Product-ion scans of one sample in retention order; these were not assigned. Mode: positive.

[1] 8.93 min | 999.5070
strong (>30%): 337.1019
medium (5-30%): 686.4380 685.4338 338.1064
weak (<5%): 339.1065

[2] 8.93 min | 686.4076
strong (>30%): 667.4728 666.4553 602.4742 521.3878 441.2109 439.2047 410.3133 409.3739 395.2237 353.0878 310.2761 308.8625 296.2203 285.1669 273.1921 267.1536 246.0615 233.0767 214.0034 185.1492 181.1189 173.1442

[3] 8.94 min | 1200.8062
strong (>30%): 1197.8865 1196.9109 1195.9094 886.6001 686.4354 658.4442 551.3345 365.1307
medium (5-30%): 1198.8817 663.4532 622.4451 606.3436 587.5214 541.4538 519.3062 495.2625 366.1316 339.1075 249.1963 227.1296 146.0961 119.0919

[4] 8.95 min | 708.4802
strong (>30%): 663.4448 439.1996 365.1330
medium (5-30%): 664.4484 496.2656 495.2615 440.2050 383.1373 367.1431 366.1352 337.1005 327.0774
weak (<5%): 706.4802 705.4976 665.4637 608.3858 607.1271 342.2266 328.0739 269.2411 265.1551 262.1786

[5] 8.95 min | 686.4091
strong (>30%): 684.8442 684.6066 666.4641 665.4540 650.5592 626.5120 611.4604 497.2733 440.2052 437.2984 404.2074 403.2400 383.1399 365.1209 325.1550 301.7136 301.2303 289.1423 281.1590 261.2363 221.1204 213.0853

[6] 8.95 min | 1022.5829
strong (>30%): 495.2628 365.1330
medium (5-30%): 685.4357 665.4520 664.4517 663.4505 552.3309 551.3257 496.2670 439.1997 383.1382 366.1366
weak (<5%): 708.5126 680.4698 666.4677 497.2738 440.1984 360.1774 343.1508 163.0752 105.0295

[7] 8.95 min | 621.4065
strong (>30%): 619.5381 619.4810 618.4940 559.3249 536.4304 535.4329 443.3392 429.3647 366.1359 343.2093 340.2874 303.8932 271.2174 270.2393 233.1621 219.2088 195.1355 195.0716 146.1177 145.0981 115.1077 109.0631

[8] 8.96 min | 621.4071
strong (>30%): 619.9056 618.4765 618.4424 616.4454 606.5402 583.4390 583.1823 535.4451 407.2941 367.2626 365.1359 343.0655 337.0966 310.2335 307.1944 307.1143 295.2935 269.2433 239.2481 190.1492 177.1063 155.1102

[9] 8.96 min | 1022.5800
strong (>30%): 365.1336
medium (5-30%): 685.4328 680.4794 664.4533 663.4495 551.3269 496.2610 495.2648 439.2012 366.1357 163.0713
weak (<5%): 686.4357 665.4540 552.3303 440.1979

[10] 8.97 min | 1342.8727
strong (>30%): 685.4293 680.4750 664.4571 663.4533 608.3893 607.3889 551.3221
medium (5-30%): 1325.8876 703.4438 686.4401 681.4782 679.5814 679.4490 665.4546 609.4064 552.3308 497.2720 495.2606 473.4074 439.1918 235.9079 175.1117

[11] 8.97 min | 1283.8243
strong (>30%): 622.4299 621.4300
medium (5-30%): 623.4349 620.5208 619.5131 619.4374 618.4479 617.4498 616.4774 603.4875 365.1337
weak (<5%): 1281.7411 1280.7830 622.1698 621.5448 578.4340 415.2855 353.1922 328.2560 309.1699 213.1462 201.1099

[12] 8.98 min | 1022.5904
strong (>30%): 365.1343
medium (5-30%): 685.4318 665.4489 664.4559 663.4488 551.3188 496.2690 495.2608 439.2005 366.1366
weak (<5%): 552.3291 497.2598 440.2068 383.1353 344.1515 343.1508 163.0703

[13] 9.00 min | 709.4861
strong (>30%): 366.1367 365.1338
medium (5-30%): 665.4529 664.4560 663.4499 607.3965 495.2663 439.2023 383.1387 367.1408 327.0755
weak (<5%): 707.5641 707.4911 627.5240 582.4545 440.2007 384.1423 299.1848 257.1782 251.0426 147.1195 132.9926

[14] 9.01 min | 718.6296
strong (>30%): 283.2618
medium (5-30%): 716.5135 714.5436 663.4512 626.9714 574.4547 472.7645 327.2852 283.1467 255.2116 213.1149 177.0895 173.1472 172.1128 159.1153 155.1280 135.1150 132.9972 119.0835 117.0873 109.1007 107.0823

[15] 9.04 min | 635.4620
strong (>30%): 632.5581 627.9706 626.9695 371.2401 337.0998 283.2614 173.1523 117.0896 115.1090 115.0726
medium (5-30%): 633.4983 631.7934 628.9830 627.4823 620.5846 365.1361 319.1887 307.7421 284.2688 269.7233 231.1917 159.1150

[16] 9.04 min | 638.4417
strong (>30%): 635.9915 635.4865
medium (5-30%): 636.5646 636.4933 634.9506 629.4504 628.4679 627.4677 626.9773 573.4511 428.3068 395.3684 337.1007 328.2522 327.7631 299.2396 289.2304 269.7244 173.1497 151.1092 143.1030 115.1108

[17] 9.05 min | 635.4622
strong (>30%): 632.5931 629.4575 627.9707 627.4723 626.9719 283.2607 233.1730 173.1507 117.0898
medium (5-30%): 633.4341 628.4744 365.1266 356.7851 337.1037 327.7610 301.2150 289.2388 269.7174 234.1747 231.1914 175.1303 115.1101

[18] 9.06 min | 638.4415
strong (>30%): 636.4908 635.9895 635.4854
medium (5-30%): 636.5619 636.3735 635.5549 629.9490 629.4501 627.4711 626.9703 411.3630 337.1014 313.1949 298.7359 270.2192 269.7175 231.1933 174.1475 173.1523 117.0877 115.1120
weak (<5%): 338.1086

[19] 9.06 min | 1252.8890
strong (>30%): 707.7850 677.4394 644.4032 589.4289 574.4482 547.4267 545.4144 457.2184 422.8514 413.2621 371.1669 365.1456 337.0991 327.2159 308.1604 277.1362 273.2116 253.0714 243.0207 137.1303 115.1119 107.9674

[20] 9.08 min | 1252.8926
strong (>30%): 1155.8823 825.6968 685.4609 664.4626 650.5150 647.4811 595.3806 594.5106 511.3676 489.3595 413.3515 365.1667 359.2149 323.1685 319.1886 290.2388 271.1011 237.1587 209.1654 173.1537 115.1145 103.0503

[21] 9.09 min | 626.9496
strong (>30%): 623.4372 411.3632 327.7577 289.2382 283.2603 241.1971 233.1748 231.1917 173.1504 117.0882 115.1106
medium (5-30%): 624.5512 613.5741 356.7826 338.1041 307.7468 298.7413 291.2137 272.6966 269.7160 262.2435 159.1377

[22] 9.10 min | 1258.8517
strong (>30%): 1256.9263 1255.9454 1254.9597 1253.9467 1241.7869 710.5874 691.4689 687.2929 681.4573 663.4440 661.5302 573.4160 494.7360 365.1329 355.1498 355.0637 279.1960 193.0778 175.1647 173.1524 129.0579 115.1078

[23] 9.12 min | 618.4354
strong (>30%): 618.4327 616.5920 616.4897 615.9310 615.4272 600.4740 599.4499 555.7531 413.3316 365.1307 327.2518 326.1959 309.2773 303.1557 297.2708 269.2483 224.1345 217.0186 203.1624 120.0138 112.0462 107.9656

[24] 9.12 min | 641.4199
strong (>30%): 638.9698 638.4672 637.9656
medium (5-30%): 639.4714 630.4533 629.9569 429.2828 412.3601 309.2796 243.1730 175.1348 115.1077
weak (<5%): 638.5399 629.4550 485.3492 427.2888 272.1942 255.1604 232.1907 231.1955 214.1538 173.1509

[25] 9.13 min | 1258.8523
strong (>30%): 1255.9529 1254.9518 1253.9386 720.6232 673.4965 629.4225 173.1558
medium (5-30%): 963.3099 831.1282 735.5204 728.8711 690.3506 683.5296 636.4451 605.3657 534.8990 337.0984 225.1090 215.1395 202.8650 182.1346 159.1329

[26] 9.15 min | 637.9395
strong (>30%): 635.9890 635.4876
medium (5-30%): 635.5550 629.4499 627.9818 627.4777 626.9756 269.7187 233.1709 231.1925 173.1512 117.0900 115.1096
weak (<5%): 634.9789 629.9529 628.4750 337.1039 301.2127 298.7412 214.1520 175.1297

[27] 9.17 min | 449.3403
strong (>30%): 366.1417 365.1332
medium (5-30%): 447.3373 436.3677 408.2419 407.3301 405.3601 403.2480 399.2179 301.2891 281.1291 236.9261 205.1080 178.1080 153.1259

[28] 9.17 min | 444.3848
strong (>30%): 309.2765
medium (5-30%): 427.3781 400.2872 372.3402 311.3062 310.2793 266.2603 265.2490 263.0486 247.2012 202.1263 163.1324 153.1210 145.1213 135.1149 123.1154
weak (<5%): 442.3750

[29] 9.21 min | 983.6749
strong (>30%): 981.7267 980.7762 685.4622 672.5053 671.4781 520.4032 376.2557 375.2506 365.1342 335.2135 283.2578 277.2108 261.1046
medium (5-30%): 686.4584 575.3734 502.3973 319.2489 269.2369 241.2138 174.1398 107.9654 105.0723

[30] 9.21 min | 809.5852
strong (>30%): 365.1334 283.2610
medium (5-30%): 807.6125 806.7053 801.6039 649.9723 607.7592 563.4562 555.3776 477.2916 447.3419 411.3690 366.1364 311.2501 284.2635 267.1629 243.2069 233.1642 185.1573 173.1507 163.0728 115.1119

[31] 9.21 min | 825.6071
strong (>30%): 823.5453 822.5403 821.5335
medium (5-30%): 822.6962 582.4387 518.4503 457.6864 415.1318 405.2586 377.1819 366.1360 365.1331 337.1067 324.3000 283.2632 268.2298 261.1075 255.2162 241.2081 186.1189 173.1500 116.9472

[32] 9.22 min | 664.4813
strong (>30%): 662.5753 662.5461 661.5285 655.9922 365.1329 321.1098 271.1865 269.2447 117.0916
medium (5-30%): 662.4506 662.3853 661.8384 658.9742 658.4774 577.4600 576.4858 366.1273 353.0723 325.1996 269.7149 233.1529 99.0792

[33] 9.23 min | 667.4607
strong (>30%): 665.0070 664.5084
medium (5-30%): 665.8630 665.5607 665.5132 664.9062 663.5598 655.9936 572.4164 569.9313 387.2608 381.1116 366.1285 365.1341 325.1915 269.7137 251.1935 235.1730 203.1709 190.9042 157.1351 115.1081

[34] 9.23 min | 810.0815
strong (>30%): 366.1395 365.1343 283.2615
medium (5-30%): 808.5718 807.6273 806.5809 535.4783 466.3878 429.2933 353.2863 350.9322 337.1057 284.2697 261.1113 247.1639 233.1711 229.1448 207.9109 125.1266 123.0780 115.1099 107.0832

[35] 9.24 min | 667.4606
strong (>30%): 665.5081 665.0066 664.5084
medium (5-30%): 663.5422 658.4794 656.9990 656.4924 655.9954 501.8844 366.1419 365.1356 325.1895 270.2292 269.7113 233.1741 232.1809 213.1112 175.1298 173.1515 151.1126 117.0896 115.1106

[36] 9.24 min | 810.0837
strong (>30%): 366.1389 365.1320 283.2617
medium (5-30%): 808.5555 807.6359 807.5399 807.1199 806.7010 806.5802 338.1034 337.1032 284.2662 269.2170 257.1582 256.2312 231.1893 225.1800 205.0422 139.0694 117.0890 115.1108 115.0777

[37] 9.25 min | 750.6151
strong (>30%): 365.1263 283.2620 255.2283
medium (5-30%): 747.6603 747.6080 747.5303 746.6448 733.6122 719.5649 501.3412 469.3182 426.8221 310.2794 309.2774 285.2756 267.1756 266.2469 251.0472 228.2003 175.1353 163.0777 105.0314

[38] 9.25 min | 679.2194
strong (>30%): 366.1370 365.1331 337.1023
medium (5-30%): 677.6133 677.4782 676.6005 338.1018 284.2623 283.2594 185.1084
weak (<5%): 676.4755 663.4447 384.1451 365.2193 301.2162 253.1694 232.2031 188.1449 187.1481 110.1036 107.0500 105.0355

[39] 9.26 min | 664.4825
strong (>30%): 658.9705 656.9998 656.4942 655.9952 365.1326 231.1915 173.1517 115.1095
medium (5-30%): 661.4813 661.4432 659.4851 658.4710 657.5034 328.2634 325.1928 299.2425 272.1954 269.7141 269.2491 233.1752 175.1295 117.0888

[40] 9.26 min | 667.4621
strong (>30%): 665.5124 665.0096 664.5076
medium (5-30%): 658.9658 656.9954 656.4973 655.9911 233.1729 173.1519 117.0901 115.1089
weak (<5%): 664.9006 664.8066 659.4653 658.4745 369.2649 366.1318 365.1314 298.7383 289.2370 232.1957 231.1932

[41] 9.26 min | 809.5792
strong (>30%): 365.1324 283.2623
medium (5-30%): 807.6715 807.6055 806.7004 806.6475 806.5831 590.5419 589.4860 445.3088 371.2398 367.2361 366.1343 337.1011 284.2653 282.2534 179.1815 175.1267 174.1570 173.1496 117.0899 115.1106

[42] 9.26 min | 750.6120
strong (>30%): 283.2611
medium (5-30%): 748.6735 748.5668 747.5521 746.5653 618.1201 366.1309 365.1331 337.0954 333.1914 309.2698 295.2664 284.2644 273.1888 269.2440 256.2314 255.2278 227.1964 209.1135 199.1468 141.1110 121.0657

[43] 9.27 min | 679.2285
strong (>30%): 366.1357 365.1333 337.1027
medium (5-30%): 677.4625 676.6055 392.2672 367.1387 338.1105 284.2628 283.2585 243.0952
weak (<5%): 664.4562 663.4505 477.3827 383.1344 377.2281 271.2519 268.1614 233.0757 145.0981 121.0723 100.0909

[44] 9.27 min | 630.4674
strong (>30%): 341.2641 283.2610
medium (5-30%): 630.4633 628.4606 614.4785 613.4623 611.5599 561.4445 487.3278 469.3092 359.2698 343.2682 342.2779 284.2645 281.2492 255.1922 230.0784 215.1275 197.1151 193.1272 185.1131 111.0413

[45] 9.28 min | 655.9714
strong (>30%): 653.5184 589.4761 429.3247 411.3586 401.2281 379.2468 365.1348 338.1074 337.1060 327.7613 309.2761 307.2651 298.7366 289.2393 272.1952 270.2182 243.1705 231.1951 175.1294 174.1576 173.1544 115.1104

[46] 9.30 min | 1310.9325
strong (>30%): 743.5173 337.1122 173.1503 115.1101
medium (5-30%): 1056.7172 783.4794 767.5784 731.4664 648.5097 628.4807 545.3324 431.2174 381.3331 363.2816 343.1585 319.2389 313.2779 303.1491 250.1519 231.1931 217.1653 147.0495

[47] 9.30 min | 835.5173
strong (>30%): 833.6136 832.6408 563.3672 509.2993 366.1365 365.1364 311.2908 310.2863 309.2762
medium (5-30%): 833.7166 832.9640 832.5995 831.5886 639.4987 511.3101 435.2983 415.2421 233.9218 214.1552 163.0770 141.1171 123.1068

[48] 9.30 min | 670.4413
strong (>30%): 667.9900 667.4894 666.9886
medium (5-30%): 668.4916 658.9719 365.1309 231.1933 173.1517 115.1108
weak (<5%): 659.4711 658.4809 589.4796 561.4252 301.7212 272.6967 137.1307

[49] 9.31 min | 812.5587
strong (>30%): 810.1152 809.6161 365.1342
medium (5-30%): 810.6160 808.6867 500.3389 499.3412 469.3277 366.1357 337.1023 284.2627 283.2588 231.1951 173.1507 115.1094
weak (<5%): 809.5326 646.5424 527.3476 367.1459 233.1716 175.1333 117.0886

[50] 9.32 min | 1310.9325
strong (>30%): 1167.1240 1068.4980 918.1756 798.6321 746.3652 684.5952 669.4641 649.5370 631.4789 602.4486 579.5353 543.4252 513.3570 494.4351 289.2292 284.1911 249.1056 231.1021 174.1561 173.1507 115.1092 99.0772

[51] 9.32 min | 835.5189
strong (>30%): 833.6110 833.3187 832.6086 831.6135 711.4193 709.4103 618.9368 581.3621 564.3610 563.3619 365.1372 320.8319 315.1312 309.2756 269.2574 268.1584 211.1744 203.0830 163.0742 159.1126 145.0982 105.0663

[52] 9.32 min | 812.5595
strong (>30%): 810.6173 810.1175 809.6118 365.1316 283.2604 173.1518
medium (5-30%): 808.6909 808.6333 801.1005 589.4805 499.3518 487.3304 424.3211 366.1371 337.1024 284.2621 234.1754 233.1653 159.1376 155.1328 117.0905 115.1096

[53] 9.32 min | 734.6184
strong (>30%): 283.2630 255.2279
medium (5-30%): 731.5605 535.3678 421.3449 377.2247 365.1322 337.1031 286.2628 269.2456 264.2012 256.2337 235.2126 233.1784 213.1639 175.1041 161.1327 155.1269 149.1301 141.1099 124.0725 117.0903

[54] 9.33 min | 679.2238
strong (>30%): 365.1343 337.1030
medium (5-30%): 676.6066 367.1388 366.1371 338.1067 283.2594 255.2308
weak (<5%): 677.6031 677.5424 677.4573 676.4623 643.4307 551.3349 339.1085 335.1883 284.2661 256.2308

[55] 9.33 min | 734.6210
strong (>30%): 283.2604 256.2338 255.2301
medium (5-30%): 732.8856 732.5574 732.5162 731.5347 562.4518 446.2977 337.1040 310.2725 285.2722 284.2633 269.2413 233.1630 219.2119 216.1378 204.1581 177.1013 159.1150 157.1013 101.0600

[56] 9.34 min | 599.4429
strong (>30%): 412.3633 411.3594 365.1356
medium (5-30%): 596.5023 413.3678 393.3684 317.1727 296.2010 295.1846 286.2425 277.1746 267.2307 195.0988 159.1168 135.1148 133.0993 107.0474
weak (<5%): 345.2125 318.1698 257.1969 122.1036 107.0840

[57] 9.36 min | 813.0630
strong (>30%): 810.6148 810.1165 809.6164 365.1355
medium (5-30%): 811.1141 809.6843 801.6053 777.6144 645.4794 576.4387 367.1391 366.1342 337.1011 284.2681 283.2613 269.7146 243.9373 233.1750 231.1970 173.1517 117.0887 115.1114

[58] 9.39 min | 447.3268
strong (>30%): 167.0320 149.0210
medium (5-30%): 445.3923 365.1340 355.0551 338.1083 307.1846 277.1526 229.1864 184.0738 151.0312 150.0256 141.1624 137.1279 121.0277 98.9840

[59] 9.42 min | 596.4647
strong (>30%): 295.1881
medium (5-30%): 594.5139 593.5030 581.5038 562.4753 366.1324 355.3144 325.2702 309.2786 296.1931 293.1692 278.1825 277.1763 275.1590 213.1111 183.1006 157.1200 139.0743 130.0784 111.0781 108.0854 97.0630

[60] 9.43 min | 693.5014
strong (>30%): 691.9234 691.6677 691.6199 691.5724 691.5036 690.9853 690.6231 690.4221 686.5421 685.0079 662.4914 561.4470 445.3101 405.2270 382.1150 365.1284 351.2451 255.2287 247.1670 229.1026 173.1470 115.1103

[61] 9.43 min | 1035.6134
strong (>30%): 1032.7219 1031.7015 1031.3031 909.5127 763.4669 709.4135 695.4091 691.4935 564.3632 545.4292 352.2257 343.1434 337.1008 335.2236 332.9487 301.2133 299.0881 233.1089 215.1277 185.0330 182.8731 97.1023

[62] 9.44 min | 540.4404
strong (>30%): 211.1314
medium (5-30%): 538.4306 523.4949 522.4835 505.4281 504.4770 495.3933 493.4073 284.2547 252.2723 250.2502 238.2562 214.1578 212.1336 199.1498 194.1372 193.1190 189.0872 175.1106 133.0963 122.1072 119.0790

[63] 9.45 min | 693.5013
strong (>30%): 691.5193 686.5139 685.5222 685.0175 255.2289
medium (5-30%): 691.6218 691.4540 691.3086 690.6247 690.5351 690.4842 689.5189 688.0032 686.0142 353.0748 317.2279 298.2790 283.2603 233.1728 173.1517 117.0873 115.1129

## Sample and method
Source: Homo sapiens
Acquired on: maXis
Run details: material: skin swab
Project: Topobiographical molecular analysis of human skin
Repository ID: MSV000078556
